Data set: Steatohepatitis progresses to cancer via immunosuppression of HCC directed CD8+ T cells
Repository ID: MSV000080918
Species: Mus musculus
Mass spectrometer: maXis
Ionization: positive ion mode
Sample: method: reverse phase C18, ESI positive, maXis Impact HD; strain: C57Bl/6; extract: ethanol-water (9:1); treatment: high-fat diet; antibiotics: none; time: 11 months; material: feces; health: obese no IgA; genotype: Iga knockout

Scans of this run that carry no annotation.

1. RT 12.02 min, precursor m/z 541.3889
[191.1028,7%]
[197.1144,3%]
[219.0974,5%]
[264.2514,4%]
[274.1823,3%]
[282.2894,4%]
[288.1669,4%]
[289.1860,4%]
[440.3088,3%]
[475.4426,3%]
[487.0413,4%]
[538.4419,4%]
[539.3695,3%]
[541.3885,100%]

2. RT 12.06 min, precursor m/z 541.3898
[85.1020,6%]
[137.1010,5%]
[219.0987,8%]
[274.1949,7%]
[290.0611,5%]
[290.1851,11%]
[319.2689,5%]
[380.3048,6%]
[430.3833,5%]
[444.0741,5%]
[539.2897,5%]
[539.3555,9%]
[539.5438,9%]
[541.3892,100%]

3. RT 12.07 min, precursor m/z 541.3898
[214.0739,7%]
[219.1012,11%]
[262.1509,7%]
[266.2808,7%]
[274.1843,7%]
[274.2047,10%]
[281.3024,6%]
[282.2800,11%]
[291.1989,6%]
[325.2526,5%]
[392.1775,5%]
[441.3058,5%]
[539.4311,10%]
[541.3864,100%]

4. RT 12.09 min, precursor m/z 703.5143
[184.0726,38%]
[223.1305,41%]
[249.1448,19%]
[263.1642,13%]
[275.1639,42%]
[276.1607,12%]
[291.1554,11%]
[309.1758,14%]
[346.2411,10%]
[363.2456,10%]
[503.3795,14%]
[700.4818,29%]
[701.4949,100%]
[703.5125,98%]

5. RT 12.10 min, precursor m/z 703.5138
[184.0731,46%]
[223.1316,32%]
[275.1623,48%]
[276.1691,24%]
[279.1576,14%]
[291.1612,15%]
[309.1671,12%]
[355.0724,13%]
[361.2322,21%]
[379.2477,21%]
[700.4968,27%]
[700.5485,17%]
[701.4971,100%]
[703.5114,80%]

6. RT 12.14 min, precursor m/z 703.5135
[184.0730,33%]
[223.0632,36%]
[223.1281,30%]
[275.1628,67%]
[297.0844,26%]
[347.2564,26%]
[355.0703,27%]
[371.1031,83%]
[372.0996,25%]
[429.0903,25%]
[445.1217,30%]
[700.4961,26%]
[701.4916,76%]
[703.5119,100%]

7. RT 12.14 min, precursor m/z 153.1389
[111.0675,5%]
[112.0752,8%]
[135.1158,8%]
[153.1411,100%]

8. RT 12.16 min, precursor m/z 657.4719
[247.1329,9%]
[251.1248,5%]
[263.1253,4%]
[275.1651,8%]
[277.1429,5%]
[291.1549,8%]
[292.1618,4%]
[318.2170,4%]
[361.2357,8%]
[363.2525,4%]
[489.3494,6%]
[654.5131,5%]
[655.5273,100%]
[657.4733,41%]

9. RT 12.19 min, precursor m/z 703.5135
[223.0643,25%]
[223.1356,32%]
[275.1613,48%]
[299.0611,26%]
[355.0698,48%]
[359.0316,27%]
[371.1037,78%]
[372.0995,28%]
[429.0901,23%]
[445.1213,38%]
[566.5471,25%]
[603.4205,25%]
[701.5002,64%]
[703.5124,100%]

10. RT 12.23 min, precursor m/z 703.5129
[184.0737,29%]
[223.1308,39%]
[275.1635,91%]
[276.1658,19%]
[279.1559,20%]
[309.1700,17%]
[346.2489,43%]
[371.1035,23%]
[379.2508,18%]
[517.3875,22%]
[566.5526,53%]
[700.4929,18%]
[701.4960,55%]
[703.5128,100%]

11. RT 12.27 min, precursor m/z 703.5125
[184.0717,36%]
[275.1613,83%]
[276.1687,27%]
[279.1585,23%]
[309.1714,26%]
[346.2493,23%]
[379.2466,23%]
[503.3707,31%]
[566.5549,43%]
[603.4135,31%]
[700.4783,23%]
[701.4992,56%]
[701.5484,28%]
[703.5147,100%]

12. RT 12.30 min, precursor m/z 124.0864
[107.0614,2%]
[124.0864,100%]

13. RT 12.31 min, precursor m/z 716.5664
[184.0723,37%]
[252.2687,26%]
[264.2691,100%]
[265.2721,16%]
[266.2763,6%]
[282.2785,7%]
[506.4875,5%]
[518.4924,20%]
[519.4993,7%]
[536.5089,24%]
[537.5071,10%]
[698.5583,39%]
[699.5574,21%]
[716.5631,6%]

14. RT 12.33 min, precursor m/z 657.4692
[223.1317,8%]
[235.1322,6%]
[247.1293,17%]
[249.1440,15%]
[275.1615,27%]
[276.1631,6%]
[291.1606,14%]
[345.2448,11%]
[346.2490,12%]
[361.2356,10%]
[363.2520,15%]
[655.4455,11%]
[655.5281,100%]
[657.4697,64%]

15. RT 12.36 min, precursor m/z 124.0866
[123.0065,1%]
[123.0541,2%]
[123.0926,12%]
[123.9596,1%]
[124.0391,21%]
[124.0599,3%]
[124.0863,100%]

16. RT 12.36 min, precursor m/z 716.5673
[184.0736,53%]
[252.2704,22%]
[264.2701,100%]
[265.2728,14%]
[282.2823,15%]
[506.5001,12%]
[518.4954,30%]
[519.5042,9%]
[536.5065,35%]
[537.5080,13%]
[577.5224,7%]
[698.5600,55%]
[699.5598,24%]
[713.5571,8%]

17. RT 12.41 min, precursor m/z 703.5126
[184.0732,24%]
[223.1308,32%]
[275.1631,64%]
[276.1650,13%]
[309.1681,56%]
[345.2421,11%]
[346.2424,12%]
[379.2440,13%]
[381.2701,12%]
[517.3856,12%]
[566.5522,26%]
[700.4836,12%]
[701.4826,33%]
[703.5118,100%]

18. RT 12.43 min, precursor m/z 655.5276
[247.1327,4%]
[249.1082,3%]
[249.1489,6%]
[275.1637,9%]
[276.1688,3%]
[277.2208,3%]
[279.2305,3%]
[307.2703,3%]
[346.2557,6%]
[361.2344,5%]
[363.2503,3%]
[653.4669,2%]
[653.5138,6%]
[655.5272,100%]

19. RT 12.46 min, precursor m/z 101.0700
[100.0744,16%]
[100.1112,7%]
[101.0702,100%]
[101.1039,2%]

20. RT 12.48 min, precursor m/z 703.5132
[223.1301,42%]
[249.1472,23%]
[275.1607,54%]
[278.1505,28%]
[279.1559,19%]
[309.1671,88%]
[345.2410,20%]
[346.2484,27%]
[347.2544,19%]
[379.2446,20%]
[501.3553,33%]
[700.4867,34%]
[701.4956,79%]
[703.5131,100%]

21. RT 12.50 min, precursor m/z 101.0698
[88.9987,5%]
[98.0028,5%]
[101.0703,100%]

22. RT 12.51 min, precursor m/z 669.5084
[223.1324,2%]
[238.1949,2%]
[263.1601,2%]
[264.2674,3%]
[309.2798,2%]
[345.2339,3%]
[347.2569,2%]
[569.4145,2%]
[666.4749,4%]
[666.5543,6%]
[667.4926,13%]
[667.5667,3%]
[667.6361,3%]
[669.5047,100%]

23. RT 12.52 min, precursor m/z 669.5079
[275.1949,2%]
[307.2737,2%]
[345.2423,3%]
[346.2514,3%]
[362.2436,3%]
[649.6505,3%]
[666.4694,2%]
[666.5620,2%]
[666.5858,2%]
[666.6504,3%]
[667.4080,3%]
[667.4946,10%]
[667.7850,2%]
[669.5089,100%]

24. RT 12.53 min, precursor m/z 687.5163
[108.0867,7%]
[117.0901,5%]
[119.0751,4%]
[175.1364,4%]
[184.0777,13%]
[305.2545,4%]
[671.5221,5%]
[683.5444,5%]
[684.4805,7%]
[684.5246,9%]
[684.5641,7%]
[685.4343,42%]
[685.5015,92%]
[687.5190,100%]

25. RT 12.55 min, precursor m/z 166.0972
[83.0567,6%]
[95.0463,6%]
[120.0801,13%]
[124.0847,12%]
[126.1012,6%]
[137.1066,4%]
[139.0740,6%]
[148.0861,12%]
[149.0480,5%]
[150.0619,5%]
[154.0449,6%]
[166.1001,100%]

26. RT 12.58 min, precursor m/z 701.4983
[184.0739,26%]
[223.1319,30%]
[249.1469,28%]
[264.2705,62%]
[265.2713,17%]
[275.1589,16%]
[278.1517,19%]
[309.1664,15%]
[347.2612,14%]
[379.2481,16%]
[520.5163,20%]
[601.4083,31%]
[699.4824,100%]
[701.5024,42%]

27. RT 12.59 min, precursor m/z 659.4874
[221.1156,15%]
[235.1322,6%]
[249.1493,22%]
[277.1431,7%]
[291.1557,10%]
[333.2053,6%]
[347.2583,8%]
[361.2352,13%]
[362.2443,6%]
[655.5262,9%]
[656.5316,87%]
[657.4722,13%]
[657.5442,100%]
[659.4868,40%]

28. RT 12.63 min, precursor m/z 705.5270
[184.0739,100%]
[223.1312,57%]
[249.1475,39%]
[275.1649,20%]
[279.1577,35%]
[309.1656,24%]
[339.2920,21%]
[347.2566,30%]
[379.2440,22%]
[503.3743,23%]
[702.4979,30%]
[703.5110,43%]
[703.5773,32%]
[705.5271,48%]

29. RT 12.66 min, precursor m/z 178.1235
[109.0743,10%]
[113.0957,8%]
[119.0461,24%]
[137.0777,8%]
[151.0860,6%]
[163.1030,12%]
[178.1246,100%]

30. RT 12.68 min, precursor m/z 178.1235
[177.1131,23%]
[178.0943,8%]
[178.1248,100%]
